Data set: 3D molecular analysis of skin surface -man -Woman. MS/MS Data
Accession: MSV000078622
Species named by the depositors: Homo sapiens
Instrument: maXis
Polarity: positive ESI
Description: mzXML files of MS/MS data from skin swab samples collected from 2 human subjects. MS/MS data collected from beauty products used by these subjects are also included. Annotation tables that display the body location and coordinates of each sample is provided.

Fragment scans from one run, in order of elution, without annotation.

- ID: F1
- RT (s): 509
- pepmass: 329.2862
# Ion m/z	height
124.1181	435
195.0638	611
195.0888	305
216.2057	540
252.8791	493
256.1041	282
268.2690	329
285.2836	670
286.2733	999
286.8434	141
287.1839	294
289.1632	423
303.2784	141
327.2347	446

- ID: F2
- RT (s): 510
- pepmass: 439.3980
# Ion m/z	height
300.9820	238
303.8783	369
332.0318	345
372.1633	309
417.7498	440
424.3559	464
436.0100	309
437.2266	999
437.3115	333

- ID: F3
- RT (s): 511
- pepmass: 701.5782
# Ion m/z	height
294.9371	288
339.2019	282
348.7931	275
362.9253	416
430.9087	999
432.9161	315
448.9724	362
475.2887	295
498.9041	536
564.8133	268
566.8962	664
608.0664	268
633.1619	456
664.9846	268
683.5430	335
698.4285	282
698.5266	282
699.0070	322
699.0596	469
699.4437	557
699.5385	268
700.0226	268

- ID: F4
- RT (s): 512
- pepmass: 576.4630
# Ion m/z	height
226.9424	704
229.0636	851
371.1748	606
375.9204	557
381.3136	851
410.3339	933
411.3018	851
434.1521	786
439.2874	622
442.8729	557
471.0183	999
508.2422	753
524.0272	573
543.3787	573
544.3021	606
572.4304	540
573.3926	655
573.8357	835
573.9119	590
574.3887	638
574.8370	590
574.9182	622

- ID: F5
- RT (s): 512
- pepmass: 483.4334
# Ion m/z	height
135.0058	363
330.2442	59
403.2387	348
439.1331	229
441.1536	392
441.2829	266
442.1530	244
450.7379	326
472.9809	185
479.0847	163
479.5465	192
481.2651	999
481.3001	407
481.8193	355

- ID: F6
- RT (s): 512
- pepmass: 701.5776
# Ion m/z	height
158.9633	456
162.0479	353
184.8851	646
199.1486	327
226.9486	439
268.9646	301
294.9381	370
315.9000	439
334.9507	319
362.9261	672
376.8739	336
427.7209	310
430.9122	999
432.8554	327
456.7479	422
498.9068	740
509.0454	310
600.1068	327
630.7930	310
642.5512	301
698.5207	319
699.0537	370

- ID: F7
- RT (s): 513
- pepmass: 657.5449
# Ion m/z	height
158.9621	521
158.9796	695
184.8972	753
226.9466	565
229.2138	898
243.9452	565
276.8794	565
302.1435	623
331.1809	579
388.8527	608
389.1776	608
400.9080	768
513.3427	753
525.1597	999
527.4297	550
528.0239	666
530.2758	521
554.8664	724
590.8174	652
620.4045	680
620.9161	594
655.0941	536

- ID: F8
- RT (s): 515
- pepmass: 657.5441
# Ion m/z	height
134.9984	764
200.9490	901
226.9512	823
270.9742	823
336.9261	685
389.1716	999
430.9062	881
457.3077	940
465.2236	705
474.9284	823
476.1868	705
509.4207	705
521.3821	724
524.8135	803
554.3826	862
591.5080	724
592.7944	901
593.1400	666
638.3140	881
654.3443	705
654.4410	842
655.3575	685

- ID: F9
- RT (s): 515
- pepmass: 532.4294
# Ion m/z	height
104.9951	585
134.9961	513
173.0827	628
217.9265	571
226.9477	542
256.0595	813
270.9841	528
291.8968	542
296.9086	699
304.9752	628
341.2974	728
362.9189	613
363.1669	770
394.8862	699
465.2153	828
492.2331	542
494.2305	542
497.2741	699
517.8760	728
529.8808	856
530.3716	999
530.5955	513

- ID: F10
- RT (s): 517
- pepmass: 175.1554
# Ion m/z	height
120.0794	278
121.0779	193
134.0869	189
146.0952	179
158.1176	141
160.1080	193
173.0748	999

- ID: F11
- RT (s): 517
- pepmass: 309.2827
# Ion m/z	height
107.9683	657
174.0292	534
195.0946	438
226.9568	561
228.9516	493
242.0963	671
268.1585	685
306.8060	110
307.1716	999
307.2767	342

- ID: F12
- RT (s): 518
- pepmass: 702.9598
# Ion m/z	height
158.9669	504
226.9522	999
257.9290	162
306.0711	162
367.0567	222
381.3087	196
413.2617	166
430.9104	542
435.0802	154
498.8852	218
500.7416	252
519.3856	179
529.2587	166
566.8842	892
567.8900	154
601.2025	154
632.8920	158
660.9530	192
699.3547	188
699.7704	205
700.0495	218
700.5076	209

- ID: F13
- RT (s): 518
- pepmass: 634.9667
# Ion m/z	height
158.9614	765
226.9509	702
280.9832	378
305.1806	360
362.9282	531
363.9564	630
364.9326	531
365.9482	351
371.1585	351
395.9550	441
427.0575	441
430.9156	711
498.8977	711
505.1638	351
565.3103	342
566.8763	549
569.3435	477
584.9215	405
598.9067	405
631.4962	423
633.1639	351
633.4203	999

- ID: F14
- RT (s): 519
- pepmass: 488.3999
# Ion m/z	height
216.9207	666
227.9444	574
255.0486	500
284.9331	629
316.0022	481
319.1332	740
333.3100	629
352.9047	907
353.0318	777
359.2425	629
361.3311	426
420.8880	555
445.1322	555
447.1369	610
477.8438	444
482.4741	777
485.1132	814
485.2403	666
485.2914	666
485.3455	999
485.7883	666
486.3453	925

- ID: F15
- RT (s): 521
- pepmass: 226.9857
# Ion m/z	height
90.9735	413
95.0483	312
100.9591	413
126.9677	376
151.0429	385
158.9615	999
158.9829	660
159.9672	321
161.0689	266
161.9615	247
170.0857	394
172.1681	522
183.0874	376
185.1041	229
185.1312	513
197.1107	449
198.1136	532
199.1371	302
202.0228	413
225.0456	192
225.1024	293

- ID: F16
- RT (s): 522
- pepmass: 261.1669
# Ion m/z	height
181.9743	999
187.0500	762
259.0775	944
259.1032	690
259.1576	890
259.1801	744

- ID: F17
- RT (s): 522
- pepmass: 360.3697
# Ion m/z	height
158.9618	459
159.9620	202
215.0197	257
226.9496	999
236.7699	30
267.2667	207
269.2741	172
315.1429	156
341.3074	227
341.3347	197
345.3867	66
349.8161	222
358.1153	262

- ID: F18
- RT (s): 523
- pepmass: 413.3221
# Ion m/z	height
220.9122	344
301.1449	472
347.8979	376
349.1907	408
353.8988	387
371.1543	397
408.6654	247
411.2357	999
411.2987	752
411.3356	806
413.3194	483

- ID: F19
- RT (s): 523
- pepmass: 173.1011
# Ion m/z	height
95.0946	999
130.0644	885
139.9794	704
141.9829	636
145.0843	817

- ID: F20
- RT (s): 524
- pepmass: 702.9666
# Ion m/z	height
158.9768	225
226.9520	999
228.9604	159
294.9302	190
352.9113	170
364.8942	190
381.2578	159
413.2616	314
413.3083	166
430.9117	500
485.3180	217
497.1100	174
498.8938	209
501.9841	163
502.9341	170
566.8905	380
631.4305	186
631.8406	178
699.5128	190
700.5278	163
701.3918	213
701.4392	178

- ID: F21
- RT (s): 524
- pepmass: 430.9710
# Ion m/z	height
149.0197	140
158.9635	551
164.9375	214
194.2227	243
199.0637	152
226.9502	999
227.9498	127
228.9664	214
244.9589	164
278.8922	173
294.9389	691
362.9213	518
363.3224	189
364.6510	169
364.9398	210
367.2012	177
385.1138	214
389.1846	164
414.2554	230
428.2907	193
429.1637	140
429.2643	177

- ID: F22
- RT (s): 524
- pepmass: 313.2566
# Ion m/z	height
158.9621	666
171.1014	759
184.9222	925
274.1572	999
292.3012	722
293.7352	481
293.7898	222
297.0935	370
311.2582	296

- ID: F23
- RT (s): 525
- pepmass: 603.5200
# Ion m/z	height
158.9580	79
182.8823	81
211.9840	122
226.9484	88
309.2360	85
310.2410	97
311.2477	95
313.2134	999
313.2729	83
314.1714	81
314.2144	785
315.2483	112
354.2467	101
401.9311	110
427.8548	81
465.2131	110
498.9219	90
535.4186	90
535.9528	115
590.4096	162
600.3186	92
600.9087	95

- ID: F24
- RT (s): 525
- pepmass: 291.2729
# Ion m/z	height
89.0392	208
105.0308	217
118.0426	236
123.0410	999
124.0450	268
133.0667	254
134.0613	199
144.1042	213
158.9605	231
160.1280	430
161.0542	472
163.0670	213
179.0333	240
179.0652	180
180.0704	245
225.0121	259
233.0884	166
251.1731	106
273.2135	541
273.2487	217
289.1171	301
289.1490	250

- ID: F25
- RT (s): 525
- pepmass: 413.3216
# Ion m/z	height
217.0959	432
226.9534	462
277.2264	999
296.9118	895
301.1474	642
344.8537	432
354.8275	492
395.1430	567
407.3589	149
411.2989	627

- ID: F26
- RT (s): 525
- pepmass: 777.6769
# Ion m/z	height
117.9130	899
209.0393	599
226.8605	919
226.9574	720
244.9712	660
270.9756	999
314.9869	640
377.1891	899
389.1774	660
402.8615	820
430.9059	820
431.9350	940
474.9387	940
508.1323	820
573.0184	720
637.1479	740
639.1987	839
645.3457	759
707.4803	640
709.7950	839
741.8496	759
771.2432	720

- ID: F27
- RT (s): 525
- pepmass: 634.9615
# Ion m/z	height
90.9722	198
135.0029	181
158.9596	194
192.1732	215
226.9491	999
226.9774	155
276.0813	202
362.9256	676
363.9140	198
390.1908	185
430.9087	422
430.9513	194
431.9168	241
432.9197	207
507.9215	181
553.2912	207
568.3032	168
631.4201	185
632.3404	194
632.4427	207
633.4099	284
633.4515	185

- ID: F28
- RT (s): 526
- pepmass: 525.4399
# Ion m/z	height
164.9277	689
185.8901	591
255.0805	338
289.9394	408
320.8580	999
385.1149	577
389.1848	492
390.1921	450
430.9074	507
435.8615	408
456.8411	436
457.1559	394
458.1519	703
488.3310	520
490.7656	450
504.3600	619
518.5842	422
521.8881	338
522.5930	760
523.2869	380
523.4848	492
523.6031	253

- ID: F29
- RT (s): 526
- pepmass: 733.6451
# Ion m/z	height
158.9653	567
223.0087	420
226.9529	999
269.1439	488
270.9750	658
378.1068	522
381.1890	420
394.3142	465
406.9990	488
430.9095	409
530.8446	465
556.9733	409
566.8831	374
593.4470	431
594.8308	386
621.3332	477
647.5486	431
691.1818	602
692.1290	454
730.4073	409
731.4617	556
731.5022	409

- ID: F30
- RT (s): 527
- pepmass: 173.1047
# Ion m/z	height
146.0834	845
160.1086	948
171.0863	589
173.1067	999
